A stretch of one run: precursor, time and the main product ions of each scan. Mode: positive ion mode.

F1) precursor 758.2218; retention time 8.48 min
#	Peak m/z	Abundance [%]
1	147.0647	3
2	184.0723	2
3	207.0311	2
4	221.0842	5
5	266.9993	1
6	281.0508	22
7	295.1027	1
8	326.9647	2
9	341.0169	11
10	355.0694	7
11	400.9822	1
12	415.0358	7
13	429.0894	13
14	475.0033	1
15	503.1069	18
16	741.1880	1
17	755.7979	1
18	758.2213	100

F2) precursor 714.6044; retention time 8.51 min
#	Peak m/z	Abundance [%]
1	121.1085	1
2	147.1126	2
3	159.1154	2
4	175.1476	4
5	233.2253	4
6	243.2125	1
7	367.3418	7
8	369.3524	57
9	379.3083	11
10	385.3528	7
11	551.4816	2
12	679.5839	3
13	714.6080	100

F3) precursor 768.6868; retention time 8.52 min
#	Peak m/z	Abundance [%]
1	88.1108	8
2	184.0717	6
3	282.2771	15
4	310.3178	2
5	341.3164	1
6	361.2682	3
7	369.3684	2
8	389.2897	3
9	389.3102	8
10	425.3245	2
11	453.3517	3
12	495.4007	2
13	523.4063	2
14	579.5444	4
15	627.5234	4
16	627.5501	2
17	750.5953	2
18	768.6850	100

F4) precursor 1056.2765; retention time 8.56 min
#	Peak m/z	Abundance [%]
1	223.0643	1
2	266.9990	1
3	281.0513	3
4	297.0815	1
5	341.0182	4
6	355.0689	12
7	371.1018	15
8	415.0370	1
9	429.0861	8
10	445.1206	10
11	503.1086	1
12	519.1420	2
13	1056.2797	100

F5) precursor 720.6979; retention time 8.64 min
#	Peak m/z	Abundance [%]
1	59.0626	6
2	253.2521	2
3	317.2075	1
4	329.1618	2
5	335.2122	2
6	369.3532	17
7	579.5385	28
8	579.5867	4
9	619.6169	1
10	619.6520	5
11	644.6298	4
12	661.5498	1
13	662.5522	3
14	703.5676	10
15	720.7006	100

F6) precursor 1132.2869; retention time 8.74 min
#	Peak m/z	Abundance [%]
1	266.9973	2
2	355.0792	5
3	356.0697	2
4	357.0647	2
5	371.1046	8
6	372.1083	3
7	429.0821	2
8	430.0826	1
9	431.0889	3
10	445.1074	3
11	445.1401	4
12	892.7123	3
13	1047.6696	1
14	1101.3431	1
15	1102.4957	2
16	1102.5520	2
17	1115.7183	1
18	1132.2990	100

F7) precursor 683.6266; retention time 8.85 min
#	Peak m/z	Abundance [%]
1	368.3460	9
2	382.3005	9
3	383.3138	51
4	384.3185	57
5	385.3485	19
6	386.3476	34
7	409.3317	60
8	410.3360	85
9	412.3491	10
10	437.3741	8
11	438.3644	12
12	550.4877	14
13	577.5230	12
14	578.5198	100
15	606.5573	12
16	665.6648	40
17	666.4609	15
18	672.6353	12

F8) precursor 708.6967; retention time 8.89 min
#	Peak m/z	Abundance [%]
1	59.0630	15
2	263.2359	1
3	264.2699	1
4	409.3324	6
5	411.3441	11
6	435.3463	9
7	437.3619	1
8	463.3796	2
9	491.4120	1
10	519.4377	1
11	521.4554	1
12	547.4763	1
13	575.5047	9
14	603.5383	2
15	632.6385	5
16	650.6533	1
17	706.4471	1
18	708.6965	100

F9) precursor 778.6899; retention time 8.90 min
#	Peak m/z	Abundance [%]
1	88.1138	11
2	221.0436	12
3	237.0423	8
4	473.3241	20
5	491.3399	10
6	519.4470	7
7	521.4492	6
8	547.4690	14
9	549.4864	21
10	575.5021	82
11	577.5208	11
12	579.5381	8
13	672.6207	11
14	713.5817	5
15	725.5938	6
16	743.6259	100
17	761.6223	14
18	761.6671	6

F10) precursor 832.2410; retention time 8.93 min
#	Peak m/z	Abundance [%]
1	147.0652	1
2	207.0329	1
3	221.0845	6
4	266.9988	2
5	281.0514	11
6	295.1043	1
7	326.9665	1
8	341.0182	4
9	355.0703	31
10	400.9858	1
11	415.0383	4
12	429.0887	6
13	489.0555	1
14	503.1064	6
15	577.1221	3
16	815.2192	2
17	829.5989	1
18	832.2404	100

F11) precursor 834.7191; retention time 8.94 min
#	Peak m/z	Abundance [%]
1	221.0837	28
2	222.0846	12
3	281.0513	47
4	282.0521	26
5	283.0486	25
6	341.0160	13
7	343.0162	13
8	355.0708	95
9	356.0706	85
10	357.0696	100
11	358.0689	33
12	417.0348	12
13	430.0913	12
14	431.0856	19
15	504.1085	12
16	505.1067	16
17	506.1031	14
18	589.4800	15

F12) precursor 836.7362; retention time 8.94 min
#	Peak m/z	Abundance [%]
1	184.0728	9
2	221.0868	8
3	281.0533	11
4	282.0529	10
5	283.0453	12
6	343.0155	8
7	355.0728	15
8	356.0728	27
9	357.0710	33
10	358.0695	24
11	359.0699	17
12	521.4562	10
13	523.4660	18
14	545.4600	14
15	573.4808	8
16	777.5876	12
17	801.6989	56
18	836.7265	100

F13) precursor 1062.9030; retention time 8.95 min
#	Peak m/z	Abundance [%]
1	308.2964	5
2	310.3033	2
3	310.3247	3
4	311.3116	5
5	413.2651	15
6	671.6855	4
7	672.6301	100
8	755.5409	2
9	838.6771	2
10	1002.5997	2
11	1045.8408	32
12	1062.8975	77

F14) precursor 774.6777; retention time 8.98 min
#	Peak m/z	Abundance [%]
1	88.1149	36
2	111.0913	18
3	147.0667	21
4	184.0724	65
5	221.0813	35
6	223.0798	6
7	281.0673	14
8	295.1046	26
9	297.1046	22
10	369.1285	12
11	370.1276	6
12	496.2863	5
13	501.3583	5
14	575.5084	100

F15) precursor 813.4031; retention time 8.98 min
#	Peak m/z	Abundance [%]
1	184.0727	23
2	185.0708	1
3	521.4599	1
4	549.4957	1
5	695.3392	1
6	711.3810	28
7	795.6656	2
8	813.4070	100

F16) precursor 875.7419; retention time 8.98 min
#	Peak m/z	Abundance [%]
1	59.0626	76
2	184.0706	16
3	283.2009	27
4	309.2279	17
5	549.4889	41
6	573.4767	19
7	575.5052	32
8	578.5245	17
9	619.5056	52
10	621.5229	30
11	788.6374	60
12	815.6099	36
13	840.7185	100
14	857.7120	19
15	858.5824	14
16	858.7464	21
17	867.7112	23
18	872.9286	19

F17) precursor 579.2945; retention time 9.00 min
#	Peak m/z	Abundance [%]
1	301.1405	100
2	579.2943	15

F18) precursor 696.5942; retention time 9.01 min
#	Peak m/z	Abundance [%]
1	135.1152	2
2	275.1953	2
3	287.2752	2
4	293.2131	6
5	311.2205	7
6	368.1815	2
7	369.3508	58
8	370.3534	4
9	397.3329	7
10	423.3428	3
11	437.3648	3
12	563.5117	3
13	579.5330	2
14	581.5411	12
15	661.6108	2
16	678.6769	12
17	679.5905	3
18	696.6006	100

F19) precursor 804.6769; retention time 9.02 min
#	Peak m/z	Abundance [%]
1	88.1123	6
2	184.0763	4
3	413.2682	90
4	414.2691	80
5	493.4315	14
6	495.4478	7
7	521.4501	4
8	547.4669	6
9	573.4913	8
10	575.5063	34
11	601.5132	6
12	603.5529	3
13	621.5014	5
14	744.4667	5
15	745.4802	11
16	787.6253	9
17	787.6855	2
18	804.6780	100

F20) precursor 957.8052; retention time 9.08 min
#	Peak m/z	Abundance [%]
1	59.0620	1
2	88.1135	1
3	578.5184	2
4	603.5293	2
5	603.5486	1
6	604.5343	4
7	606.5648	1
8	638.5065	1
9	640.5084	2
10	642.5143	1
11	666.5187	1
12	899.7072	1
13	904.7352	1
14	922.7191	1
15	922.7670	3
16	957.8116	100

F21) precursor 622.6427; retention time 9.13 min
#	Peak m/z	Abundance [%]
1	254.2911	2
2	268.2980	15
3	286.3040	2
4	286.3221	1
5	311.2884	1
6	321.2760	1
7	327.0719	1
8	338.3389	2
9	354.3730	5
10	354.3893	1
11	369.3468	4
12	539.2631	1
13	547.5923	1
14	587.6029	1
15	604.5955	4
16	604.6450	19
17	605.6204	6
18	622.6441	100

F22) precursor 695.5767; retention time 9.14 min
#	Peak m/z	Abundance [%]
1	135.1155	1
2	137.1344	1
3	175.1497	1
4	215.1785	1
5	243.2092	1
6	259.2443	1
7	309.2366	3
8	327.2483	4
9	367.3329	1
10	369.3516	19
11	408.2511	1
12	435.3997	1
13	579.5351	1
14	580.5366	31
15	660.6175	2
16	678.5182	2
17	695.5839	100

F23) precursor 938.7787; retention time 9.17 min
#	Peak m/z	Abundance [%]
1	285.2224	4
2	575.5023	8
3	577.5208	8
4	601.5197	42
5	603.5356	11
6	621.4859	9
7	623.5031	6
8	647.5034	3
9	885.7411	2
10	903.7453	100
11	921.7542	4
12	938.7806	100

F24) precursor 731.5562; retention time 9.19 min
#	Peak m/z	Abundance [%]
1	74.0973	27
2	161.1311	15
3	184.0715	60
4	303.2534	21
5	369.3558	100
6	370.3642	41
7	370.3877	9
8	401.3479	6
9	640.6366	15
10	666.3867	31
11	671.5735	59
12	671.5975	96
13	671.6217	84
14	696.5638	32
15	713.6265	8
16	714.6129	16
17	729.2701	41

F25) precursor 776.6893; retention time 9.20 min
#	Peak m/z	Abundance [%]
1	88.0744	2
2	88.1131	15
3	102.0928	1
4	360.3492	4
5	369.3445	2
6	372.1037	2
7	477.4037	1
8	523.4611	1
9	575.5027	1
10	577.5253	14
11	640.6059	4
12	640.6335	11
13	641.6069	1
14	675.6599	5
15	680.6101	2
16	759.5960	2
17	774.2150	1
18	776.6851	100

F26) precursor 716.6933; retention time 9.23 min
#	Peak m/z	Abundance [%]
1	59.0627	16
2	716.6924	100

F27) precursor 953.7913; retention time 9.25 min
#	Peak m/z	Abundance [%]
1	59.0627	2
2	149.0227	1
3	205.0852	1
4	279.1593	6
5	360.3575	1
6	578.5225	1
7	640.6294	19
8	675.6663	8
9	895.7394	6
10	918.7557	3
11	953.7896	100

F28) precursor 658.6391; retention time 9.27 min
#	Peak m/z	Abundance [%]
1	360.3551	13
2	369.3523	7
3	640.6298	100
4	658.6476	68

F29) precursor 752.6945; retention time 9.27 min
#	Peak m/z	Abundance [%]
1	88.0757	1
2	88.1133	17
3	89.1161	2
4	187.1514	1
5	243.2170	1
6	324.2815	2
7	361.2689	1
8	369.3451	1
9	392.3007	1
10	484.2837	1
11	493.4272	1
12	507.4377	1
13	551.5029	1
14	579.5322	1
15	611.5455	1
16	711.3960	1
17	734.7544	1
18	752.6891	100

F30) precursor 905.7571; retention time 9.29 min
#	Peak m/z	Abundance [%]
1	207.0328	3
2	221.0847	8
3	267.0005	2
4	281.0524	10
5	295.1048	3
6	341.0177	12
7	355.0705	29
8	415.0369	4
9	429.0889	47
10	503.1098	4
11	577.5154	3
12	578.5223	4
13	603.5331	2
14	606.4823	2
15	632.5023	3
16	870.7488	3
17	889.2354	4
18	905.7629	100

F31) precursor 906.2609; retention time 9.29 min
#	Peak m/z	Abundance [%]
1	147.0649	1
2	207.0309	1
3	221.0841	4
4	266.9999	1
5	281.0516	5
6	295.1024	2
7	341.0179	6
8	355.0707	15
9	369.1218	1
10	400.9836	1
11	415.0392	1
12	429.0897	22
13	489.0560	1
14	503.1069	2
15	577.1217	1
16	651.1399	1
17	889.2283	2
18	906.2610	100

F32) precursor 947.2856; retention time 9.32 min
#	Peak m/z	Abundance [%]
1	59.0624	4
2	947.2886	100

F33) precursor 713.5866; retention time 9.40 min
#	Peak m/z	Abundance [%]
1	183.1744	2
2	439.3782	27
3	440.3826	52
4	467.4093	27
5	468.4132	55
6	495.4413	44
7	496.4448	100
8	523.4753	6
9	524.4753	19

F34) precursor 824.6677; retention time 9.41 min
#	Peak m/z	Abundance [%]
1	184.0742	3
2	479.3961	1
3	520.5284	1
4	523.4742	2
5	525.3888	4
6	527.4075	7
7	544.5020	2
8	551.4149	2
9	551.4783	2
10	601.5163	18
11	623.4941	1
12	623.5188	3
13	717.5875	2
14	806.7233	2
15	806.7505	3
16	807.6578	1
17	822.0209	1
18	824.6737	100

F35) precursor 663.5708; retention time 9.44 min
#	Peak m/z	Abundance [%]
1	147.1157	3
2	161.1322	3
3	175.1436	2
4	179.1419	4
5	233.2271	2
6	243.2113	3
7	277.2170	14
8	295.2264	31
9	369.3527	100
10	439.2004	7
11	495.2686	24
12	551.3292	26
13	607.3920	35
14	663.5628	67

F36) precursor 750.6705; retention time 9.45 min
#	Peak m/z	Abundance [%]
1	88.1130	13
2	451.3788	5
3	453.3959	4
4	463.3774	1
5	465.4005	1
6	477.3915	8
7	479.4122	4
8	491.4145	2
9	493.4270	5
10	505.4275	3
11	521.4609	2
12	549.4872	20
13	563.5023	2
14	575.4960	2
15	577.5092	2
16	591.5339	1
17	603.5294	1
18	750.6636	100

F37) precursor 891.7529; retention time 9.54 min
#	Peak m/z	Abundance [%]
1	546.4624	5
2	570.4593	5
3	571.4710	6
4	572.4738	10
5	575.5020	4
6	576.5064	10
7	577.5170	37
8	578.5214	73
9	591.4989	43
10	592.4999	86
11	593.5127	5
12	594.5168	10
13	596.4767	5
14	603.5339	7
15	604.5383	17
16	617.5119	44
17	618.5163	100
18	874.7587	65

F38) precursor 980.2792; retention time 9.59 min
#	Peak m/z	Abundance [%]
1	147.0648	1
2	207.0310	1
3	221.0841	4
4	281.0507	8
5	295.1018	2
6	341.0177	4
7	355.0695	8
8	369.1233	1
9	415.0354	2
10	429.0883	14
11	503.1062	11
12	725.1646	1
13	963.2549	3
14	980.2775	100

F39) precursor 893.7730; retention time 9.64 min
#	Peak m/z	Abundance [%]
1	261.2209	5
2	317.2456	2
3	337.2749	3
4	577.5189	3
5	578.5231	5
6	593.5137	3
7	594.5186	6
8	595.4700	30
9	596.4752	54
10	597.4872	51
11	598.4913	100
12	599.5027	7
13	600.5067	13
14	619.5264	4
15	620.5327	7
16	858.7056	9
17	876.7177	71
18	890.8883	3

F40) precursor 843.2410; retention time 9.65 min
#	Peak m/z	Abundance [%]
1	544.4434	8
2	545.4528	81
3	546.4561	100
4	547.4714	20
5	548.4762	23
6	549.4823	10
7	571.4690	13
8	572.4744	20
9	574.4899	7
10	597.4888	6
11	598.4850	10
12	599.5004	37
13	600.5000	70
14	602.5206	7
15	808.6883	7
16	825.6924	12
17	826.6985	58
18	843.2456	13

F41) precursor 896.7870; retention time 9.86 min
#	Peak m/z	Abundance [%]
1	261.2194	4
2	337.2723	4
3	573.4868	4
4	574.4904	9
5	575.4908	11
6	595.4735	3
7	596.4766	15
8	597.4827	32
9	598.4901	60
10	599.4941	85
11	600.5056	57
12	601.5095	68
13	602.5148	11
14	603.5217	10
15	625.5096	5
16	651.5236	3
17	861.7180	11
18	879.7342	100

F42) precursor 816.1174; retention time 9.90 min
#	Peak m/z	Abundance [%]
1	124.9964	4
2	163.1443	6
3	184.0738	100
4	185.0769	5
5	205.1521	17
6	209.1928	5
7	313.2761	7
8	517.4302	40
9	518.5548	12
10	519.4449	10
11	519.4648	17
12	543.4503	21
13	549.4872	4
14	551.5000	9
15	575.4894	45
16	577.5200	62
17	599.4922	12
18	758.5697	45

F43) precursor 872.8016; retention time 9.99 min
#	Peak m/z	Abundance [%]
1	261.2207	6
2	262.2256	5
3	572.4772	15
4	573.4863	40
5	574.4921	74
6	575.4960	90
7	576.5070	57
8	577.5103	62
9	597.4887	15
10	598.4926	51
11	599.4961	66
12	600.5087	35
13	601.5110	45
14	602.5229	6
15	603.5251	8
16	837.7256	15
17	855.7360	100
18	869.9717	5

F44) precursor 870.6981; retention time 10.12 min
#	Peak m/z	Abundance [%]
1	269.2260	6
2	285.2227	7
3	287.2374	9
4	313.2736	15
5	523.4714	15
6	549.4884	100
7	551.5046	80
8	571.4723	21
9	573.4879	22
10	575.5043	28
11	577.5217	11
12	597.4885	72
13	599.5035	27
14	601.5173	8
15	603.5353	17
16	625.5189	12
17	835.7191	5
18	853.7289	54

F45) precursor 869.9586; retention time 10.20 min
#	Peak m/z	Abundance [%]
1	237.2441	17
2	264.2596	12
3	264.2756	12
4	265.2684	27
5	285.2180	12
6	549.4742	11
7	551.4884	11
8	551.5092	17
9	571.4631	40
10	573.4756	100
11	573.5015	51
12	588.5948	12
13	589.5882	41
14	597.4888	64
15	599.5118	47
16	782.5623	7
17	852.7199	35
18	855.7513	42

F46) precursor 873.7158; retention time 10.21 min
#	Peak m/z	Abundance [%]
1	261.2211	8
2	263.2368	8
3	264.2401	4
4	313.2739	6
5	573.4866	37
6	574.4899	53
7	575.5010	72
8	576.5044	93
9	577.5175	34
10	578.5203	49
11	599.5014	63
12	600.5055	89
13	601.5191	19
14	602.5197	37
15	604.5395	4
16	838.7377	18
17	856.7458	100
18	870.9855	7

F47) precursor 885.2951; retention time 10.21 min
#	Peak m/z	Abundance [%]
1	264.2676	29
2	563.5022	70
3	564.5070	58
4	574.4910	13
5	575.5038	18
6	576.5037	28
7	578.5200	17
8	586.5818	18
9	599.5082	22
10	600.5069	27
11	602.5284	14
12	611.5092	18
13	612.5037	14
14	626.5255	13
15	866.8337	94
16	867.8320	100
17	868.7427	34
18	885.2981	32

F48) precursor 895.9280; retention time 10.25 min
#	Peak m/z	Abundance [%]
1	88.1118	12
2	89.1167	5
3	265.2675	5
4	313.2716	8
5	549.4892	14
6	551.5004	100
7	575.5021	15
8	577.5405	6
9	578.5248	9
10	591.8237	5
11	598.4857	10
12	598.5897	12
13	599.5184	10
14	623.4982	26
15	623.5259	12
16	827.7055	12
17	878.7377	13
18	879.7483	18

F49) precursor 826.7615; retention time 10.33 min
#	Peak m/z	Abundance [%]
1	523.4590	2
2	524.4734	3
3	525.4739	8
4	526.4797	10
5	527.4798	5
6	527.5018	2
7	550.5010	4
8	551.4954	9
9	552.4971	15
10	553.5063	13
11	554.5233	3
12	579.5194	4
13	579.5422	3
14	580.5197	4
15	580.5497	3
16	581.5328	5
17	609.5765	2
18	826.7624	100

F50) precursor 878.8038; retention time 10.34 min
#	Peak m/z	Abundance [%]
1	575.4979	1
2	576.5043	6
3	577.5092	16
4	578.5139	23
5	579.5184	21
6	580.5270	15
7	581.5323	9
8	601.5186	1
9	602.5192	5
10	603.5237	14
11	604.5285	19
12	605.5308	15
13	606.5399	2
14	607.5448	2
15	861.7677	7
16	878.7953	100

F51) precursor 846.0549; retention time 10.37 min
#	Peak m/z	Abundance [%]
1	243.2144	5
2	264.2696	6
3	544.5457	8
4	547.4661	48
5	548.4854	8
6	548.5779	24
7	549.4879	100
8	550.5168	24
9	573.4994	49
10	573.5552	33
11	575.5241	16
12	600.5170	25
13	601.5023	25
14	601.5351	17
15	758.5500	9
16	758.5753	47
17	828.7064	79

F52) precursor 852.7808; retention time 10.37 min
#	Peak m/z	Abundance [%]
1	550.4923	2
2	551.4933	4
3	552.5015	9
4	553.5065	8
5	554.5135	7
6	555.5084	4
7	575.5110	1
8	576.5099	4
9	577.5104	13
10	578.5108	19
11	579.5150	15
12	580.5195	2
13	580.5392	1
14	581.5237	3
15	605.5402	1
16	606.5394	2
17	835.7651	1
18	852.7850	100

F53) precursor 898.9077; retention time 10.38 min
#	Peak m/z	Abundance [%]
1	203.1782	5
2	269.2269	6
3	287.2365	10
4	313.2723	9
5	339.2890	6
6	551.5038	27
7	575.5039	5
8	577.5196	100
9	579.5345	10
10	597.4894	4
11	599.5031	36
12	601.5193	13
13	603.5382	4
14	625.5196	41
15	863.7494	3
16	880.8486	4
17	881.7610	31
18	895.9140	2

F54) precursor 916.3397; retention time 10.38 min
#	Peak m/z	Abundance [%]
1	610.8726	11
2	611.8785	78
3	612.8852	74
4	613.8913	40
5	614.8940	5
6	916.3395	100

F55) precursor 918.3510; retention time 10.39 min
#	Peak m/z	Abundance [%]
1	611.9324	2
2	612.8864	28
3	613.8915	100
4	614.8994	29
5	615.8984	3
6	915.4200	2
7	918.3524	77

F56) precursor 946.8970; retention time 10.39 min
#	Peak m/z	Abundance [%]
1	88.1132	100
2	89.1160	19
3	577.5200	4
4	858.7593	3
5	929.8124	3

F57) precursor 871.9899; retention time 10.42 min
#	Peak m/z	Abundance [%]
1	263.2479	12
2	265.2670	22
3	550.4971	44
4	572.5760	11
5	573.4874	84
6	574.4774	18
7	574.4991	71
8	575.4846	25
9	575.5051	100
10	576.5237	25
11	577.5253	43
12	597.5068	17
13	598.4681	27
14	598.5003	7
15	599.5046	71
16	601.5156	94
17	603.5227	26
18	854.7193	18

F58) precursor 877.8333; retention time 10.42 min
#	Peak m/z	Abundance [%]
1	263.2371	2
2	264.2398	3
3	575.5005	12
4	576.5057	44
5	577.5098	84
6	578.5170	100
7	579.5242	71
8	580.5289	57
9	581.5446	2
10	601.5178	7
11	602.5229	42
12	603.5259	84
13	604.5297	79
14	605.5420	7
15	606.5417	6
16	842.7616	4
17	860.7737	26
18	874.9913	3

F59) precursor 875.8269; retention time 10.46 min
#	Peak m/z	Abundance [%]
1	313.2735	5
2	551.5039	6
3	552.5075	11
4	573.4858	6
5	574.4909	11
6	575.5034	52
7	576.5065	90
8	577.5181	53
9	578.5214	94
10	579.5334	7
11	580.5384	12
12	601.5186	51
13	602.5223	100
14	603.5336	7
15	604.5364	17
16	840.7524	5
17	857.8528	4
18	858.7636	24

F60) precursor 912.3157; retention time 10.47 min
#	Peak m/z	Abundance [%]
1	264.2684	11
2	287.2376	9
3	565.5254	5
4	591.5344	100
5	599.5072	7
6	607.8509	9
7	608.8600	19
8	609.8721	13
9	610.8720	7
10	611.8790	9
11	613.5203	21
12	614.6234	15
13	625.5175	25
14	639.5386	6
15	894.8621	93
16	895.7734	25
17	905.7587	9
18	912.3124	87

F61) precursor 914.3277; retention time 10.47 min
#	Peak m/z	Abundance [%]
1	589.5201	7
2	591.5308	5
3	592.5385	8
4	601.5157	34
5	609.8660	15
6	610.8679	28
7	611.8763	18
8	612.8846	9
9	613.8914	5
10	615.5344	45
11	617.5496	41
12	627.5308	9
13	632.6343	6
14	634.6508	7
15	895.8700	13
16	896.8719	16
17	897.7816	15
18	914.3269	100

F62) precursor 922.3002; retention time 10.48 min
#	Peak m/z	Abundance [%]
1	88.1130	5
2	575.5105	2
3	577.5172	4
4	578.5268	3
5	601.5126	3
6	615.8829	2
7	616.8956	2
8	623.4971	3
9	633.8749	1
10	649.5276	1
11	905.7731	4
12	922.2978	100

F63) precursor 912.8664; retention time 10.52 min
#	Peak m/z	Abundance [%]
1	264.2703	18
2	544.4963	4
3	565.5139	14
4	591.5325	29
5	593.5279	4
6	599.5010	12
7	613.5139	8
8	614.6216	18
9	615.5305	13
10	625.5266	7
11	630.6156	19
12	632.6327	100
13	639.5276	6
14	830.7208	5
15	830.7592	4
16	894.8704	53
17	895.7769	22
18	909.8735	4

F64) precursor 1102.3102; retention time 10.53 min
#	Peak m/z	Abundance [%]
1	267.0118	5
2	281.0535	14
3	341.0150	19
4	355.0699	43
5	356.0573	5
6	357.0594	13
7	371.1023	20
8	371.1230	8
9	372.1037	7
10	429.0906	20
11	445.1192	23
12	824.7415	36
13	856.7569	37
14	935.5602	4
15	1067.6709	9
16	1084.0314	41
17	1085.6700	5
18	1102.3137	100

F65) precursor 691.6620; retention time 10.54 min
#	Peak m/z	Abundance [%]
1	147.1167	3
2	161.1319	3
3	243.2104	2
4	369.3517	82
5	370.3553	100
6	674.5945	4

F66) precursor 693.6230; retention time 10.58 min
#	Peak m/z	Abundance [%]
1	147.1150	5
2	149.1247	2
3	151.1434	2
4	175.1519	3
5	216.1891	2
6	243.2096	2
7	273.2688	3
8	347.2497	2
9	369.3535	26
10	370.3559	100
11	371.3588	92
12	372.3620	38
13	633.4727	2
14	676.6010	4
15	693.6323	82

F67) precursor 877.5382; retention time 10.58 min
#	Peak m/z	Abundance [%]
1	239.2361	2
2	265.2520	6
3	266.2550	3
4	313.2731	2
5	339.2895	3
6	575.5031	21
7	576.5057	33
8	577.5163	89
9	578.5198	100
10	579.5322	20
11	580.5346	28
12	603.5322	74
13	604.5362	85
14	605.5518	3
15	606.5497	6
16	860.7803	17
17	875.0069	4

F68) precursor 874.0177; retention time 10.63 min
#	Peak m/z	Abundance [%]
1	369.3500	13
2	552.4984	6
3	573.4827	24
4	574.4842	22
5	574.5844	6
6	575.5045	98
7	576.5062	100
8	577.5212	40
9	578.5089	9
10	591.5322	22
11	599.5034	26
12	600.5035	84
13	601.5234	43
14	602.5222	17
15	603.5241	12
16	786.6278	7
17	856.7566	49
18	857.7401	11

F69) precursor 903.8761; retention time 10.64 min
#	Peak m/z	Abundance [%]
1	263.2371	3
2	265.2525	3
3	339.2893	3
4	575.5033	2
5	576.5063	5
6	577.5190	4
7	578.5229	7
8	601.5196	42
9	602.5227	67
10	603.5342	72
11	604.5369	100
12	605.5513	38
13	606.5532	61
14	629.5503	5
15	630.5546	13
16	868.7839	4
17	886.7961	27
18	900.9368	4

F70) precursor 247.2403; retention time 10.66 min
#	Peak m/z	Abundance [%]
1	81.0666	4
2	85.9462	18
3	93.0748	17
4	97.0984	4
5	107.0820	6
6	109.9446	6
7	121.1071	5
8	127.9567	52
9	135.1134	25
10	135.1285	5
11	149.1363	15
12	163.1492	11
13	163.1582	4
14	169.9668	100
15	186.9910	60
16	191.1870	4
17	230.1483	9
18	247.2384	96

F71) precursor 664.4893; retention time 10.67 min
#	Peak m/z	Abundance [%]
1	233.2291	5
2	259.2404	3
3	367.3223	4
4	367.3405	8
5	369.3511	100
6	495.2699	2
7	496.2453	2
8	496.2661	2
9	552.3301	23
10	552.3564	10
11	608.3892	14
12	608.4141	9
13	629.5191	9
14	629.5475	4
15	647.5242	7

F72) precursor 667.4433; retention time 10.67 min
#	Peak m/z	Abundance [%]
1	135.1164	3
2	147.1165	4
3	161.1323	4
4	175.1475	2
5	233.2265	2
6	243.2108	3
7	244.2144	2
8	369.3508	84
9	370.3543	100

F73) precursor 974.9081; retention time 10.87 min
#	Peak m/z	Abundance [%]
1	88.1129	8
2	580.5356	1
3	603.5174	1
4	603.5417	1
5	675.5480	1
6	872.7519	1
7	872.7728	1
8	873.7865	12
9	873.8244	2
10	914.8078	1
11	939.9884	1
12	956.8917	1
13	956.9595	1
14	974.9136	100

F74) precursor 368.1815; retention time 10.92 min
#	Peak m/z	Abundance [%]
1	88.1126	100
2	89.1157	44
3	90.1194	14
4	102.1322	7
5	135.1132	2
6	145.1047	4
7	161.1290	4
8	175.1441	3
9	175.1550	5
10	243.2098	6
11	257.2197	9
12	323.3212	20
13	368.1772	6

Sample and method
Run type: pooled QC
Method: reversed-phase LC-MS QTOF positive mode
Dataset: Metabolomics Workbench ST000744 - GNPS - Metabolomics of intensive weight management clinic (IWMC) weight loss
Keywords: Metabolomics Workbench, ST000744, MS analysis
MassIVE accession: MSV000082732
